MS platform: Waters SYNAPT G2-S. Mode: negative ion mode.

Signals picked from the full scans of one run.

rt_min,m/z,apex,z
13.86,317.953,2.8e2,-
13.86,528.857,2.4e2,-
13.87,450.881,9.6e2,-
13.87,360.912,6.5e2,-
13.87,240.910,4.1e2,-
13.87,154.947,4.0e2,-
13.87,428.899,3.8e2,-
13.87,722.833,3.2e2,-
13.87,336.856,2.8e2,-
13.87,148.901,2.5e2,-
13.89,339.868,6.2e2,-
13.89,330.881,4.8e2,-
13.89,314.908,3.7e2,-
13.89,300.903,2.4e2,-
13.89,465.843,2.2e2,-
13.89,303.847,2.0e2,-
13.91,268.869,6.8e2,-
13.91,580.839,5.7e2,-
13.91,200.881,4.8e2,-
13.91,218.982,3.3e2,-
13.91,232.926,2.9e2,-
13.91,281.249,2.7e2,-
13.91,392.884,2.6e2,-
13.91,379.922,2.5e2,-
13.91,562.797,2.5e2,-
13.94,416.895,2.4e2,-
13.94,321.856,2.3e2,-
13.94,612.811,2.2e2,-
13.94,470.848,2.1e2,-
13.95,208.961,4.8e2,-
13.95,334.877,3.9e2,-
13.95,648.827,3.1e2,-
13.95,402.863,3.0e2,-
13.97,292.926,6.8e2,-
13.97,286.875,3.9e2,-
13.97,468.855,3.8e2,-
13.97,264.895,3.5e2,-
13.99,332.880,1.1e3,-
13.99,400.867,5.7e2,-
13.99,334.875,5.1e2,-
13.99,360.876,4.9e2,-
13.99,544.823,4.7e2,-
13.99,530.819,4.3e2,-
13.99,552.805,2.9e2,-
13.99,132.928,2.8e2,-
14.01,396.890,1.1e3,-
14.01,526.848,9.9e2,-
14.01,260.916,9.9e2,-
14.01,196.906,8.7e2,-
14.01,462.837,8.3e2,-
14.01,330.900,7.6e2,-
14.01,398.885,6.8e2,-
14.01,226.966,5.7e2,-
14.01,152.916,5.4e2,-
14.01,594.834,4.3e2,-
14.01,148.918,3.8e2,-
14.01,198.901,3.1e2,-
14.01,180.911,3.1e2,-
14.01,474.831,3.0e2,-
14.01,850.667,2.9e2,-
14.01,291.886,2.9e2,-
14.01,294.885,2.7e2,-
14.01,436.799,2.6e2,-
14.02,270.870,1.3e3,-
14.02,194.925,1.2e3,-
14.02,146.923,1.1e3,-
14.02,306.910,9.5e2,-
14.02,606.790,8.3e2,-
14.02,280.893,8.3e2,-
14.02,314.856,8.2e2,-
14.02,392.869,7.2e2,-
14.02,145.942,6.7e2,-
14.02,608.786,6.6e2,-
14.02,464.803,6.4e2,-
14.02,454.840,6.1e2,-
14.02,210.852,5.4e2,-
14.02,104.929,5.3e2,-
14.02,280.858,5.3e2,-
14.02,422.846,5.0e2,-
14.02,564.762,5.0e2,-
14.02,566.757,4.7e2,-
14.02,326.881,4.3e2,-
14.02,434.805,4.1e2,-
14.02,145.931,3.5e2,-
14.02,624.765,3.5e2,-
14.02,354.857,3.4e2,-
14.02,532.822,2.5e2,-
14.02,696.721,2.1e2,-
14.04,520.830,1.3e3,-
14.04,348.829,1.1e3,-
14.04,588.818,1.1e3,-
14.04,452.844,1.1e3,-
14.04,146.939,1.1e3,-
14.04,102.934,1.0e3,-
14.04,222.869,1.0e3,-
14.04,275.899,8.8e2,-
14.04,114.989,8.6e2,-
14.04,308.906,8.6e2,-
14.04,328.858,7.7e2,-
14.04,460.857,7.5e2,-
14.04,278.876,7.4e2,-
14.04,544.778,7.2e2,-
14.04,234.887,7.2e2,-
14.04,254.859,6.9e2,-
14.04,510.807,6.6e2,-
14.04,341.839,6.4e2,-
14.04,476.835,6.0e2,-
14.04,338.858,6.0e2,-
14.04,256.837,5.8e2,-
14.04,512.806,5.7e2,-
14.04,266.876,5.3e2,-
14.04,480.809,5.1e2,-
14.04,484.820,4.7e2,-
14.04,148.939,4.4e2,-
14.04,580.794,4.0e2,-
14.04,168.910,4.0e2,-
14.04,150.937,3.9e2,-
14.04,668.759,3.3e2,-
14.04,312.883,3.3e2,-
14.04,272.867,3.0e2,-
14.04,632.746,2.9e2,-
14.04,528.843,2.8e2,-
14.04,174.864,2.8e2,-
14.04,449.847,2.8e2,-
14.04,116.987,2.7e2,-
14.04,724.792,2.6e2,-
14.04,450.831,2.5e2,-
14.04,154.911,2.4e2,-
14.04,134.960,2.4e2,-
14.04,282.854,2.4e2,-
14.04,330.839,2.2e2,-
14.06,394.850,9.4e2,-
14.06,342.836,8.9e2,-
14.06,590.813,7.3e2,-
14.06,396.848,6.4e2,-
14.06,524.809,6.3e2,-
14.06,178.949,6.1e2,-
14.06,656.805,6.1e2,-
14.06,276.896,5.6e2,-
14.06,102.948,5.2e2,-
14.06,310.883,4.8e2,-
14.06,478.805,4.4e2,-
14.06,614.776,3.9e2,-
14.06,280.873,3.7e2,-
14.06,608.763,3.6e2,-
14.06,548.784,3.4e2,-
14.06,418.893,3.0e2,-
14.06,162.955,2.4e2,-
14.06,416.832,2.3e2,-
14.06,526.805,2.3e2,-
14.07,502.858,9.7e2,-
14.07,354.896,7.2e2,-
14.07,576.862,7.1e2,-
14.07,86.976,6.2e2,-
14.07,530.827,5.9e2,-
14.07,506.839,5.9e2,-
14.07,638.832,5.6e2,-
14.07,102.971,5.5e2,-
14.07,160.977,5.2e2,-
14.07,278.914,4.9e2,-
14.07,522.806,4.7e2,-
14.07,456.860,4.1e2,-
14.07,546.793,4.0e2,-
14.07,494.809,4.0e2,-
14.07,278.859,3.9e2,-
14.07,644.849,3.7e2,-
14.07,586.816,3.5e2,-
14.07,292.912,3.4e2,-
14.07,450.843,3.3e2,-
14.07,658.800,2.8e2,-
14.07,662.729,2.5e2,-
14.07,630.745,2.2e2,-
14.09,324.863,1.4e3,-
14.09,508.875,1.3e3,-
14.09,392.849,1.2e3,-
14.09,570.845,1.1e3,-
14.09,308.891,1.0e3,-
14.09,376.878,6.7e2,-
14.09,118.966,5.4e2,-
14.09,574.822,5.2e2,-
14.09,218.982,5.2e2,-
14.09,388.873,4.7e2,-
14.09,524.848,4.4e2,-
14.09,544.791,4.0e2,-
14.09,422.881,2.8e2,-
14.09,706.816,2.7e2,-
14.09,658.781,2.6e2,-
14.12,512.854,1.1e3,-
14.12,243.948,3.3e2,-
14.12,664.804,2.6e2,-
14.12,680.764,2.4e2,-
14.12,414.887,2.3e2,-
14.14,224.938,1.3e3,-
14.14,580.840,7.7e2,-
14.14,164.927,5.4e2,-
14.14,102.957,3.6e2,-
14.14,428.890,3.3e2,-
14.14,160.922,3.1e2,-
14.14,248.909,2.8e2,-
14.14,407.848,2.3e2,-
14.14,148.957,2.0e2,-
14.15,514.892,9.1e2,-
14.15,360.913,7.4e2,-
14.15,239.903,6.7e2,-
14.15,178.933,6.0e2,-
14.15,151.923,3.0e2,-
14.15,284.931,2.7e2,-
14.15,416.895,2.4e2,-
14.15,249.964,2.2e2,-
14.15,634.801,2.2e2,-
14.15,156.896,2.1e2,-
14.15,482.819,2.1e2,-
14.17,195.914,3.0e2,-
14.17,245.894,2.3e2,-
14.17,340.867,2.2e2,-
14.17,596.846,2.0e2,-
14.19,314.908,3.6e2,-
14.19,428.897,3.2e2,-
14.21,588.897,4.8e2,-
14.21,352.918,3.4e2,-
14.21,276.947,2.7e2,-
14.21,654.844,2.5e2,-
14.21,528.858,2.4e2,-
14.22,582.880,5.5e2,-
14.22,256.912,2.8e2,-
14.22,167.918,2.5e2,-
14.22,702.791,2.3e2,-
14.22,716.814,2.3e2,-
14.22,161.893,2.0e2,-
14.24,384.935,1.2e3,-
14.24,450.882,7.9e2,-
14.24,518.869,7.3e2,-
14.24,382.895,5.2e2,-
14.24,134.865,4.6e2,-
14.24,650.866,3.9e2,-
14.24,240.870,2.9e2,-
14.24,211.908,2.1e2,-
14.24,281.248,2.0e2,-
14.24,592.874,2.0e2,-
14.26,446.905,1.1e3,-
14.26,586.856,5.0e2,-
14.26,580.833,3.2e2,-
14.26,298.942,2.6e2,-
14.26,244.879,2.3e2,-
14.27,254.916,5.0e2,-
14.27,132.868,4.7e2,-
14.27,321.856,3.7e2,-
14.27,303.846,3.1e2,-
14.27,172.957,2.4e2,-
14.30,452.922,9.2e2,-
14.30,520.909,6.2e2,-
14.30,368.890,2.6e2,-
14.30,340.872,2.4e2,-
14.30,392.885,2.3e2,-
14.30,524.883,2.2e2,-
14.32,271.875,3.2e2,-
14.32,238.870,3.0e2,-
14.32,248.899,2.4e2,-
14.34,322.910,3.1e2,-
14.34,238.931,3.1e2,-
14.34,397.859,2.5e2,-
14.35,462.880,3.0e2,-
14.35,544.829,2.7e2,-
14.35,514.791,2.5e2,-
14.35,650.764,2.2e2,-
14.35,286.842,2.0e2,-
14.37,582.777,3.8e2,-
14.37,113.989,2.5e2,-
14.39,535.844,2.2e2,-
14.39,414.833,2.1e2,-
14.39,431.839,2.0e2,-
14.39,634.797,2.0e2,-
14.41,618.794,2.5e2,-
14.41,592.836,2.0e2,-
14.42,331.880,4.0e2,-
14.42,666.732,3.3e2,-
14.42,234.870,3.1e2,-
14.42,227.878,2.8e2,-
14.42,510.816,2.3e2,-
14.42,606.769,2.0e2,-
14.44,254.925,2.9e2,-
14.44,398.791,2.8e2,-
14.44,545.799,2.8e2,-
14.44,246.885,2.7e2,-
14.44,596.816,2.7e2,-
14.44,482.819,2.5e2,-
14.44,432.836,2.3e2,-
14.44,660.728,2.1e2,-
14.46,602.831,5.1e2,-
14.46,560.757,3.4e2,-
14.46,330.806,3.0e2,-
14.49,276.896,4.1e2,-
14.49,191.930,3.9e2,-
14.49,630.685,3.7e2,-
14.49,728.705,2.4e2,-
14.49,500.791,2.2e2,-
14.49,470.793,2.0e2,-
14.50,460.800,2.7e2,-
14.50,158.978,2.7e2,-
14.50,524.745,2.6e2,-
14.50,474.833,2.0e2,-
14.52,420.846,3.1e2,-
14.52,352.859,3.0e2,-
14.52,328.884,2.7e2,-
14.52,343.994,2.6e2,-
14.52,478.776,2.5e2,-
14.52,696.732,2.3e2,-
14.52,274.881,2.1e2,-
14.54,298.807,8.5e2,-
14.54,476.775,7.6e2,-
14.54,186.874,4.6e2,-
14.54,712.703,3.9e2,-
14.54,608.704,2.7e2,-
14.54,194.925,2.1e2,-
14.54,359.874,2.0e2,-
14.55,222.845,5.5e2,-
14.55,273.883,3.7e2,-
14.55,266.835,2.3e2,-
14.57,544.799,7.3e2,-
14.57,308.863,5.2e2,-
14.57,399.872,4.4e2,-
14.57,458.798,3.5e2,-
14.57,379.821,2.8e2,-
14.57,295.829,2.5e2,-
14.57,396.789,2.3e2,-
14.57,816.610,2.1e2,-
14.57,748.652,2.0e2,-
14.57,600.752,2.0e2,-
14.57,432.803,2.0e2,-
14.59,218.868,5.6e2,-
14.59,440.758,3.0e2,-
14.59,676.794,2.5e2,-
14.59,183.914,2.4e2,-
14.59,420.845,2.4e2,-
14.61,598.749,5.5e2,-
14.61,312.840,4.3e2,-
14.61,538.781,3.0e2,-
14.61,474.814,2.8e2,-
14.61,372.807,2.8e2,-
14.61,308.898,2.7e2,-
14.61,146.905,2.3e2,-
14.61,490.806,2.2e2,-
14.62,338.839,5.2e2,-
14.62,360.876,3.1e2,-
14.62,562.700,2.9e2,-
14.62,408.788,2.8e2,-
14.62,160.893,2.5e2,-
14.62,488.835,2.0e2,-
14.64,196.903,6.2e2,-
14.64,660.716,4.1e2,-
14.64,245.887,3.1e2,-
14.64,500.787,2.4e2,-
14.64,178.950,2.2e2,-
14.64,592.832,2.0e2,-
14.67,612.783,6.1e2,1
14.67,477.811,2.8e2,-
14.67,870.591,2.7e2,-
14.69,576.734,6.8e2,-
14.69,167.919,3.1e2,-
14.69,548.778,3.0e2,-
14.69,340.869,3.0e2,-
14.69,698.672,2.4e2,-
14.69,568.778,2.3e2,-
14.70,418.816,4.2e2,-
14.70,327.905,2.3e2,-
14.70,264.873,2.3e2,-
14.72,498.829,5.4e2,-
14.72,408.854,3.3e2,-
14.72,295.832,3.1e2,-
14.74,508.746,5.9e2,-
14.74,614.781,2.7e2,-
14.75,195.911,6.4e2,-
14.75,839.640,2.3e2,-
14.75,102.957,2.0e2,-
14.77,168.908,4.2e2,-
14.77,166.866,2.6e2,-
14.77,259.919,2.2e2,-
14.77,338.858,2.1e2,-
14.79,616.760,2.4e2,-
14.82,598.743,5.4e2,-
14.82,544.829,2.3e2,-
14.82,524.743,2.2e2,-
14.87,544.791,5.8e2,-
14.87,510.814,2.3e2,-
14.87,279.231,2.1e2,-
